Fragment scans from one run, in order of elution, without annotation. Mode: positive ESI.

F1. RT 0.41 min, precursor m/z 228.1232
m/e	Height
70.0652	305
72.0811	393
83.0604	257
84.0808	543
86.0965	596
99.0441	252
108.0444	215
164.1067	211
182.1170	1000
228.1212	671

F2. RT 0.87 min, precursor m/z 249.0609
m/e	Height
84.9596	96
109.0305	67
192.9109	165
249.0609	1000

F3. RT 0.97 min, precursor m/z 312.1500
m/e	Height
66.9941	68
136.0764	113
146.1052	72
156.8237	80
282.1436	117
312.1531	1000

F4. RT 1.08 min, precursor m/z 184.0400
m/e	Height
70.9580	113
72.9373	254
86.0964	61
88.9684	29
90.9476	143
113.9633	253
131.9744	107
160.9894	206
178.9999	1000
180.0014	38

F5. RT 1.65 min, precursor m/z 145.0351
m/e	Height
78.9972	13
84.9598	84
97.0076	102
102.9702	17
104.0087	15
121.9662	44
122.0191	1000
145.0352	13

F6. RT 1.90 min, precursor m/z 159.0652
m/e	Height
55.9349	596
57.0339	680
72.9372	524
90.9762	478
113.9636	1000
117.9590	587
125.0024	808
131.9733	445
132.0804	792
159.0652	699

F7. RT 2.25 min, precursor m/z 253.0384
m/e	Height
99.0879	71
138.1073	57
149.9308	75
156.1933	66
235.0270	111
253.0384	1000

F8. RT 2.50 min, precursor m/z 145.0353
m/e	Height
62.9292	18
84.9598	48
97.0075	71
103.9555	12
104.0087	27
121.9661	117
122.0191	1000

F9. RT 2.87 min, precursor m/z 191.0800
m/e	Height
75.9508	32
105.0705	40
118.0659	42
131.0861	153
133.0657	45
145.1018	66
173.0711	89
173.0958	33
191.0815	1000

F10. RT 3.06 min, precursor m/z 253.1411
m/e	Height
156.9956	25
206.1535	275
207.1564	36
234.1485	187
235.1525	37
253.1403	1000

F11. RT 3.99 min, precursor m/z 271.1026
m/e	Height
53.9036	24
84.9597	61
87.9771	383
210.2524	36
253.1934	44
271.1030	1000

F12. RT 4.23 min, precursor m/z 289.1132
m/e	Height
62.9821	143
64.0922	16
81.0102	14
87.9771	34
90.0415	17
90.9767	130
105.0035	1000
187.8053	15
211.9537	16

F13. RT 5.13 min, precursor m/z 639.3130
m/e	Height
211.0581	36
212.0656	229
224.0656	1000
225.0697	64
313.1519	147
315.1678	105
335.1338	703
336.1368	63
337.1493	244
347.1341	232

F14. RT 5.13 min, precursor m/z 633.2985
m/e	Height
224.0596	190
329.1213	361
331.1352	139
341.1262	219
347.1279	1000
349.1431	497
365.1382	205
367.1537	195
437.2628	615
454.2036	71

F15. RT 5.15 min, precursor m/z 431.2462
m/e	Height
54.0210	78
63.9020	79
119.0218	110
156.9040	83
395.2271	136
413.2319	1000
414.2433	179

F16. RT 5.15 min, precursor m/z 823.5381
m/e	Height
59.0861	60
63.9957	57
174.1300	75
193.8801	74
431.2459	585
432.2496	102
449.2576	1000

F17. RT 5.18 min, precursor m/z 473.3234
m/e	Height
80.9479	313
268.8505	46
438.7832	42
473.3236	1000

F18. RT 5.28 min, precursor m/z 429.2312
m/e	Height
50.0567	544
75.0266	674
163.0958	562
250.2272	576
288.7372	575
411.3248	1000
429.2341	992

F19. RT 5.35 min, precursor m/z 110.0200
m/e	Height
67.0545	135
72.9372	90
77.9988	83
81.0700	20
86.0064	19
87.0040	1000
90.9478	40
96.0091	103
97.0096	14
105.0030	17

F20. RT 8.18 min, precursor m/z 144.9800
m/e	Height
62.9294	203
103.9555	134
121.9661	1000
122.9698	13
144.9820	35

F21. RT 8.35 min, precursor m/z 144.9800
m/e	Height
62.9295	189
103.9556	128
121.9662	1000
122.9700	14
144.9822	34

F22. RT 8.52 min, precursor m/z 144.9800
m/e	Height
62.9294	201
103.9555	132
121.9661	1000
122.9699	13
144.9821	35

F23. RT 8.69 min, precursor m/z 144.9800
m/e	Height
62.9294	204
103.9554	133
121.9660	1000
122.9697	14
144.9820	34

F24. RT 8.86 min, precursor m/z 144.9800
m/e	Height
62.9294	201
80.9394	11
103.9555	132
121.9660	1000
122.9699	14
144.9820	34

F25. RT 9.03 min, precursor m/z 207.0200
m/e	Height
80.9480	117
113.9634	65
115.9640	1000
116.9715	23
131.9745	24
133.9746	343
156.9907	22
165.1132	34
165.9911	76
184.0015	115

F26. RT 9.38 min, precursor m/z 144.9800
m/e	Height
62.9294	188
103.9554	116
121.9660	1000
122.9699	15
144.9821	33

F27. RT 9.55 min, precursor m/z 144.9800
m/e	Height
62.9294	172
103.9555	114
120.9647	18
121.9661	1000
144.9819	37

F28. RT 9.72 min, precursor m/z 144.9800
m/e	Height
62.9294	198
103.9554	111
120.9646	41
121.9660	1000
144.9819	41

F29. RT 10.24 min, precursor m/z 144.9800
m/e	Height
62.9294	203
103.9555	118
121.9660	1000
144.9820	32

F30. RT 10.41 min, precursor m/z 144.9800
m/e	Height
62.9294	190
103.9555	127
121.9660	1000
122.9699	11
144.9821	36

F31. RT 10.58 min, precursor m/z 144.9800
m/e	Height
62.9294	190
103.9554	117
121.9660	1000
122.9697	16
144.9821	35

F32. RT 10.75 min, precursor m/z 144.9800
m/e	Height
62.9294	207
80.9395	11
103.9554	130
121.9660	1000
122.9695	14
144.9819	37

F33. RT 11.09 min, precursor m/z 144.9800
m/e	Height
62.9294	195
80.9394	11
103.9554	127
121.9660	1000
122.9698	13
144.9821	33

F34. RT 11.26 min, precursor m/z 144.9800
m/e	Height
62.9294	204
103.9554	114
121.9660	1000
122.9696	14
144.9820	32

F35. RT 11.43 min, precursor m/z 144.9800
m/e	Height
62.9294	205
80.9394	10
103.9555	123
121.9660	1000
122.9698	13
144.9820	33

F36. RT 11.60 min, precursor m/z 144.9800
m/e	Height
62.9294	196
103.9555	121
121.9661	1000
122.9696	14
144.9821	35

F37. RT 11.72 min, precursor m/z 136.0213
m/e	Height
136.0214	1000
136.0620	104
136.0755	19
136.0865	56
136.1119	474

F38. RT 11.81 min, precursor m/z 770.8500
m/e	Height
90.9766	523
93.1015	18
158.9639	503
226.9286	32
226.9513	1000
347.3702	16
362.9247	128
373.8692	17
459.8319	19
687.5575	18

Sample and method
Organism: Rattus norvegicus
Acquired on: Q Exactive
Material: cecum
Setting: site NY
Method: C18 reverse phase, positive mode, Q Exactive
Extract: 50% MeOH
Dataset: CMI - SEED - Cecum Metabolomics
Keywords: rat, cecum, SEED, CMI
